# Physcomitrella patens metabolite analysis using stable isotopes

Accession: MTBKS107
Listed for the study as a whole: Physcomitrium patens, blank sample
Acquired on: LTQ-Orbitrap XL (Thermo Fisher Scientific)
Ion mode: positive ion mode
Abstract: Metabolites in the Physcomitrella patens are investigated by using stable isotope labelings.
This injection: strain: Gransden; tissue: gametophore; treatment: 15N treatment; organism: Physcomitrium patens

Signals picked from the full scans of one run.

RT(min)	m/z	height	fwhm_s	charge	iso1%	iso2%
19.45	360.191	1.9e5	8	1	19	-
19.45	472.208	1.4e5	8	-	-	-
19.45	475.199	1.4e5	8	1	15	-
19.47	274.214	6.3e5	10	1	20	-
19.47	247.180	4.6e5	8	1	14	-
19.47	369.118	1.7e5	11	-	-	-
19.50	717.286	3.8e5	13	1	39	9
19.50	307.183	2.2e5	10	1	14	-
19.50	359.147	1.7e5	13	2	36	-
19.53	673.265	6.7e5	10	1	40	6
19.53	669.277	3.0e5	10	1	36	10
19.53	261.196	2.4e5	9	-	-	-
19.53	529.208	1.9e5	8	-	-	-
19.56	263.081	6.0e5	11	1	12	-
19.56	411.092	4.4e5	12	1	23	-
19.56	261.087	3.0e5	11	1	11	-
19.56	429.103	1.8e5	12	1	16	-
19.56	446.129	1.7e5	9	1	22	-
19.56	262.084	1.6e5	11	-	-	-
19.59	623.200	4.1e5	11	1	35	5
19.62	303.120	2.3e5	11	1	12	-
19.62	243.099	2.1e5	12	-	-	-
19.62	548.161	1.9e5	14	-	-	-
19.62	415.160	1.4e5	12	-	-	-
19.68	367.160	3.8e5	10	1	13	-
19.68	249.061	3.3e5	17	1	9	-
19.68	384.186	3.2e5	9	1	17	-
19.68	317.123	3.0e5	10	1	13	-
19.71	265.112	1.8e5	77	-	-	-
19.71	891.316	1.4e5	28	1	57	-
19.71	703.283	1.4e5	7	-	-	-
19.73	189.127	7.9e5	8	1	14	-
19.73	389.305	6.6e5	8	1	21	-
19.73	723.325	6.1e5	7	1	46	-
19.73	444.167	5.1e5	8	2	43	-
19.73	446.161	4.5e5	10	2	54	-
19.73	404.228	3.9e5	8	-	-	-
19.73	225.149	3.5e5	8	1	11	-
19.73	207.138	2.8e5	8	-	-	-
19.73	205.649	2.4e5	8	-	-	-
19.73	445.663	1.8e5	10	-	-	-
19.73	334.140	1.7e5	8	-	-	-
19.73	721.331	1.5e5	7	-	-	-
19.73	388.308	1.4e5	8	-	-	-
19.73	387.311	1.4e5	8	-	-	-
19.76	723.252	9.1e5	8	1	31	7
19.76	382.144	2.1e5	21	-	-	-
19.76	721.258	1.7e5	8	-	-	-
19.76	722.254	1.6e5	7	-	-	-
19.79	333.097	8.9e5	12	1	20	-
19.79	369.118	6.7e5	12	1	17	-
19.79	351.107	4.6e5	12	1	17	-
19.79	405.153	3.8e5	14	1	19	-
19.79	574.203	2.8e5	12	2	62	-
19.79	572.208	2.5e5	10	2	63	-
19.79	387.129	2.3e5	14	-	-	-
19.79	373.113	1.7e5	12	1	21	-
19.79	773.250	1.5e5	7	1	35	-
19.79	355.102	1.4e5	12	-	-	-
19.79	426.197	1.4e5	10	-	-	-
19.82	274.238	8.2e5	9	1	15	-
19.82	409.170	3.0e5	8	-	-	-
19.82	438.166	1.6e5	9	-	-	-
19.82	437.169	1.6e5	9	-	-	-
19.85	375.129	2.3e5	16	-	-	-
19.85	410.166	1.8e5	17	-	-	-
19.87	365.199	5.2e5	14	1	22	-
19.87	432.280	2.0e5	9	1	29	-
19.87	793.266	1.8e5	11	1	42	-
19.87	362.207	1.6e5	14	-	-	-
19.87	364.202	1.4e5	14	-	-	-
19.91	397.171	3.8e5	15	1	21	-
19.91	467.171	2.4e5	9	1	21	-
19.91	380.134	2.1e5	9	2	43	-
19.91	394.180	1.4e5	15	-	-	-
19.94	613.243	2.1e5	9	1	30	-
19.94	378.140	1.6e5	9	2	44	-
19.94	359.147	1.6e5	22	2	39	-
19.96	380.196	5.8e5	10	-	-	-
19.96	378.202	5.3e5	10	1	22	-
19.96	549.158	5.3e5	14	1	21	-
19.96	283.081	4.6e5	12	1	13	-
19.96	1061.262	3.4e5	7	1	43	-
19.96	379.199	3.3e5	10	-	-	-
19.96	495.113	2.8e5	10	-	-	-
19.96	377.087	2.7e5	12	1	21	-
19.96	609.256	2.3e5	12	-	-	-
19.96	585.054	1.6e5	12	-	-	-
19.99	380.643	1.1e6	8	-	-	-
19.99	378.649	1.1e6	10	-	-	-
19.99	235.180	6.8e5	16	-	-	-
19.99	646.206	6.7e5	7	2	58	-
19.99	644.212	6.2e5	7	2	51	-
19.99	557.244	4.3e5	8	1	18	-
19.99	380.145	3.7e5	8	2	24	-
19.99	574.271	3.3e5	8	-	-	-
19.99	1078.289	3.3e5	8	1	47	-
19.99	377.181	2.9e5	8	-	-	-
19.99	561.244	2.3e5	25	1	24	-
19.99	645.707	1.8e5	7	-	-	-
19.99	536.270	1.7e5	8	-	-	-
19.99	235.019	1.6e5	8	-	-	-
20.02	395.191	4.8e5	8	1	14	-
20.02	275.230	3.4e5	10	1	25	-
20.02	275.195	3.4e5	14	1	20	-
20.02	273.224	2.2e5	8	1	30	-
20.02	501.233	1.9e5	10	-	-	-
20.02	275.171	1.8e5	11	-	-	-
20.02	275.253	1.7e5	11	-	-	-
20.02	198.258	1.7e5	10	-	-	-
20.02	643.713	1.7e5	7	-	-	-
20.02	578.569	1.7e5	12	-	-	-
20.02	188.630	1.7e5	13	-	-	-
20.02	188.618	1.7e5	11	-	-	-
20.02	188.625	1.6e5	18	-	-	-
20.02	235.169	1.6e5	10	-	-	-
20.02	625.243	1.5e5	10	1	39	-
20.02	188.621	1.5e5	16	-	-	-
20.02	188.637	1.4e5	15	-	-	-
20.02	578.584	1.4e5	10	-	-	-
20.02	188.634	1.4e5	16	-	-	-
20.02	275.273	1.4e5	11	-	-	-
20.05	548.418	6.2e5	8	-	-	-
20.05	547.421	5.4e5	8	-	-	-
20.05	247.180	4.1e5	10	-	-	-
20.05	382.161	3.7e5	8	-	-	-
20.05	384.155	2.4e5	10	-	-	-
20.05	775.255	1.9e5	26	1	51	-
20.07	275.197	6.0e5	11	1	14	-
20.07	275.188	4.1e5	6	-	-	-
20.07	275.178	2.6e5	11	-	-	-
20.07	275.246	2.2e5	11	-	-	-
20.07	275.173	1.8e5	10	-	-	-
20.07	275.288	1.6e5	9	-	-	-
20.07	275.175	1.5e5	10	-	-	-
20.10	383.186	1.4e5	6	-	-	-
20.10	275.281	1.4e5	10	-	-	-
20.13	447.168	8.4e5	8	1	26	-
20.13	299.076	5.7e5	8	1	11	-
20.13	464.181	2.4e5	8	-	-	-
20.13	463.184	1.6e5	8	-	-	-
20.15	163.039	3.3e5	11	-	-	-
20.15	487.168	2.5e5	8	2	43	-
20.15	339.206	2.3e5	8	-	-	-
20.15	485.174	2.1e5	8	2	38	-
20.15	484.676	1.7e5	9	-	-	-
20.15	413.108	1.4e5	14	-	-	-
20.18	472.208	6.4e5	6	1	29	15
20.18	475.199	6.4e5	6	1	28	8
20.18	411.168	2.6e5	8	1	17	18
20.18	699.276	2.2e5	19	1	33	-
20.18	412.181	1.9e5	23	-	-	-
20.18	295.094	1.7e5	10	-	-	-
20.20	395.173	7.5e5	8	1	20	-
20.20	377.144	3.6e5	23	-	-	-
20.20	260.199	2.0e5	6	-	-	-
20.26	363.165	9.4e5	10	1	18	-
20.26	381.176	6.6e5	11	1	16	-
20.26	717.286	2.9e5	14	1	44	-
20.26	233.115	2.8e5	10	1	11	-
20.26	398.202	2.6e5	10	-	-	-
20.26	363.129	1.4e5	11	1	17	-
20.28	756.291	1.1e6	19	-	-	-
20.28	434.166	1.7e5	11	1	37	-
20.28	399.129	1.6e5	10	-	-	-
20.31	311.102	4.0e5	10	1	15	-
20.31	481.158	1.6e5	10	-	-	-
20.31	482.156	1.6e5	10	-	-	-
20.31	727.288	1.5e5	10	1	43	-
20.34	147.044	5.1e5	16	-	-	-
20.34	249.061	3.5e5	11	1	11	-
20.34	347.129	2.3e5	17	1	11	-
20.37	161.117	9.4e5	6	1	7	-
20.37	673.265	5.6e5	9	1	35	-
20.37	385.144	3.0e5	8	-	-	-
20.37	340.160	2.9e5	9	1	21	-
20.37	385.164	2.5e5	6	-	-	-
20.37	707.278	2.0e5	8	-	-	-
20.37	385.170	1.5e5	11	-	-	-
20.39	383.159	5.6e5	8	-	-	-
20.39	143.107	5.2e5	10	1	9	-
20.39	395.852	5.1e5	8	3	49	-
20.39	340.197	5.0e5	10	1	15	-
20.39	707.315	3.9e5	6	1	31	-
20.39	323.170	3.2e5	10	1	14	-
20.39	391.160	2.4e5	11	-	-	-
20.39	395.519	2.0e5	8	-	-	-
20.42	476.307	2.1e5	8	1	21	-
20.42	593.275	1.5e5	8	-	-	-
20.42	444.167	1.4e5	18	-	-	-
20.44	400.124	1.1e6	10	-	-	-
20.44	281.118	1.0e6	9	1	11	-
20.44	280.121	2.2e5	9	-	-	-
20.44	425.108	1.4e5	10	-	-	-
20.44	443.119	1.4e5	10	-	-	-
20.47	491.213	7.5e5	9	1	25	-
20.47	453.178	5.2e5	11	1	22	-
20.47	225.149	3.4e5	14	1	14	-
20.47	158.118	1.9e5	17	-	-	-
20.47	260.258	1.8e5	9	-	-	-
